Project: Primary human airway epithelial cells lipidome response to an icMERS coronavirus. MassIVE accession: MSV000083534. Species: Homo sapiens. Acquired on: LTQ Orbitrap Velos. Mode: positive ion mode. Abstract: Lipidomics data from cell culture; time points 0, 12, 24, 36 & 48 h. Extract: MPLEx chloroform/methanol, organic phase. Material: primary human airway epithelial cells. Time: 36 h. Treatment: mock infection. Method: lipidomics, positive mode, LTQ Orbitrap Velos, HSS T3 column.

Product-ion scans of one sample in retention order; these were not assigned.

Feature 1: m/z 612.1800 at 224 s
+++ (40-100%): 355.069 357.067
++ (10-40%): 149.045 221.084 223.081 239.094 281.051 285.009 287.007 299.061 301.058 356.070 417.035 420.991

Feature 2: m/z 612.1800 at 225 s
+++ (40-100%): 355.037 357.094
++ (10-40%): 356.029 579.124 595.196
+ (0-10%): 220.974 222.031 223.125 281.094 281.997 283.103 373.141 593.910 603.392

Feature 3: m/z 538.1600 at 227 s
+++ (40-100%): 149.045 281.051 283.048 299.062 300.063 301.059 417.034
++ (10-40%): 150.044 151.041 167.055 282.051 346.973 361.026 416.034

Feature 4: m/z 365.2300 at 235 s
+++ (40-100%): 347.277
++ (10-40%): 171.153 333.136 348.207
+ (0-10%): 140.082 188.175 195.111 245.278 252.097 292.157 305.061 307.197 329.313 337.277

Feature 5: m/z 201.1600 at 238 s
+++ (40-100%): 74.044 138.087 156.099
++ (10-40%): 99.090 101.989 123.114 168.105 171.085 173.083 183.065 184.082
+ (0-10%): 82.105 145.133 155.203

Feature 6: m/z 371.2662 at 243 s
+++ (40-100%): 171.100 353.180 362.752
++ (10-40%): 133.025 177.141 209.064 223.092 239.126 259.183 265.193 283.131 297.127 311.238 327.298

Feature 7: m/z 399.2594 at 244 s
+++ (40-100%): 381.277
++ (10-40%): 133.018 187.150 195.094 231.125 249.182 251.155 255.250 267.151 293.213 311.259 325.171 337.246 339.219

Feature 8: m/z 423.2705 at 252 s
+++ (40-100%): 363.243 365.286 405.284
++ (10-40%): 305.317 321.073 323.220 328.699 329.369 349.299 376.307 379.239 395.461 406.112 414.880

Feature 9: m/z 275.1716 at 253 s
+++ (40-100%): 258.166
++ (10-40%): 240.280 257.246
+ (0-10%): 165.161 212.212 215.261 217.109 228.285 229.234 233.176 239.266 243.219 247.281 259.171

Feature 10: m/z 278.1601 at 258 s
+++ (40-100%): 215.069 242.880 260.092 261.179
++ (10-40%): 99.053 115.049 129.105 143.133 169.170 174.218 181.061 187.090 192.111 204.132

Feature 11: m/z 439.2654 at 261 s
+++ (40-100%): 421.291
++ (10-40%): 239.146 299.254 325.352 339.310 351.337 363.193 365.319 376.271 379.198 381.276 395.237 422.382 430.500

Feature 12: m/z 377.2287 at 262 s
+++ (40-100%): 303.186 359.297 360.162
++ (10-40%): 133.080 197.099 253.181 271.120 276.282 279.134 323.867 331.276 341.274 342.286 345.201

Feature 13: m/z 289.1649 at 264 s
+++ (40-100%): 271.104 272.134
++ (10-40%): 140.157 157.156 215.118 231.172 242.256 244.205 253.233 261.253
+ (0-10%): 229.036 230.060 243.181 257.196

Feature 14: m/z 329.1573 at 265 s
+++ (40-100%): 255.094
++ (10-40%): 122.967 137.042 181.048 183.016 195.080 197.051
+ (0-10%): 138.019 165.006 237.171 239.042 255.726 269.174 311.158

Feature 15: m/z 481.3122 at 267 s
+++ (40-100%): 369.342 387.175 405.204 463.353 472.847
++ (10-40%): 157.065 181.083 353.186 361.304 368.683 423.268 464.320
+ (0-10%): 123.078 421.209

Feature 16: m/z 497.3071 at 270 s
+++ (40-100%): 421.345 439.281 479.207 480.223
++ (10-40%): 186.109 295.234 325.273 365.313 369.353 387.400 403.210 423.177 437.291
+ (0-10%): 215.027

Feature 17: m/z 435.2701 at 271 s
+++ (40-100%): 227.147 271.093 361.205 377.208 417.266 418.378 435.271
++ (10-40%): 255.141 287.146 329.281 343.161 347.248 372.307 375.177

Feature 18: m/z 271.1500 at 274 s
+++ (40-100%): 113.066 139.084 171.086 197.113 225.158 253.177
++ (10-40%): 97.088 101.059 123.079 137.077 138.147 156.170 183.184 239.207

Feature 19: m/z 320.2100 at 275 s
+++ (40-100%): 113.060
++ (10-40%): 97.065 99.044 99.081 101.060 115.075 123.080 127.075 139.075
+ (0-10%): 109.065 111.081 125.096 167.107 185.117

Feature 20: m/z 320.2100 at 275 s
+++ (40-100%): 285.123 302.161 303.106
++ (10-40%): 113.100 139.074 185.138
+ (0-10%): 97.130 123.127 127.082 169.141 235.075 267.174 275.116 284.305

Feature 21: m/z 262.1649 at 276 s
+++ (40-100%): 95.086 97.065 101.060 111.081 112.112 128.108 129.091 131.070 140.143 149.060 244.132 244.166
++ (10-40%): 98.060 188.129

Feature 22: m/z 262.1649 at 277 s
+++ (40-100%): 226.932 244.101 245.089
++ (10-40%): 97.055 109.103 113.082 126.990 185.119 217.182
+ (0-10%): 99.036 167.163 171.160 188.127 206.136

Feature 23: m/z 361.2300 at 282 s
+++ (40-100%): 197.190 213.161 229.202 255.151 269.178 287.142 343.326 344.225
++ (10-40%): 155.156 160.162 195.164 211.087 271.115 273.231

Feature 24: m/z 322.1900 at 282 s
+++ (40-100%): 140.143 156.137 220.107 304.168
++ (10-40%): 104.999 113.060 139.074 179.988 181.041 202.795 233.114 303.214 304.026

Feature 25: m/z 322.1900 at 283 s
+++ (40-100%): 287.200 304.187 305.226
++ (10-40%): 138.153 156.194 220.102 264.228 265.177 286.238 294.349
+ (0-10%): 236.159 262.203 277.280 313.192

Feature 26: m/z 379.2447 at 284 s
+++ (40-100%): 345.269 362.346 363.244
++ (10-40%): 123.021 320.174
+ (0-10%): 99.084 113.025 115.062 153.147 278.169 322.148 335.208 337.162 344.250

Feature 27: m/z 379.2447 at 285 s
+++ (40-100%): 361.245
++ (10-40%): 291.057 305.139 319.201 321.252 335.241 362.258
+ (0-10%): 179.218 249.185 277.151 334.296 343.337 344.217 347.235

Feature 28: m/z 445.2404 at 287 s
+++ (40-100%): 195.067 253.128 311.220 371.238
++ (10-40%): 137.052 181.055 239.097 313.196 429.133
+ (0-10%): 123.001 197.034 237.171 255.082 297.218

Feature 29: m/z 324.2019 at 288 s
+++ (40-100%): 306.292
++ (10-40%): 190.108 223.222 227.171 265.123 266.170 278.338 289.262 292.265 296.195 307.200
+ (0-10%): 173.219 235.165 264.295

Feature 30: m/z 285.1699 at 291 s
+++ (40-100%): 267.135
++ (10-40%): 123.006 167.092 197.124 211.154 225.138 239.225 249.193 268.124
+ (0-10%): 150.086 155.074 185.225 241.293 243.210
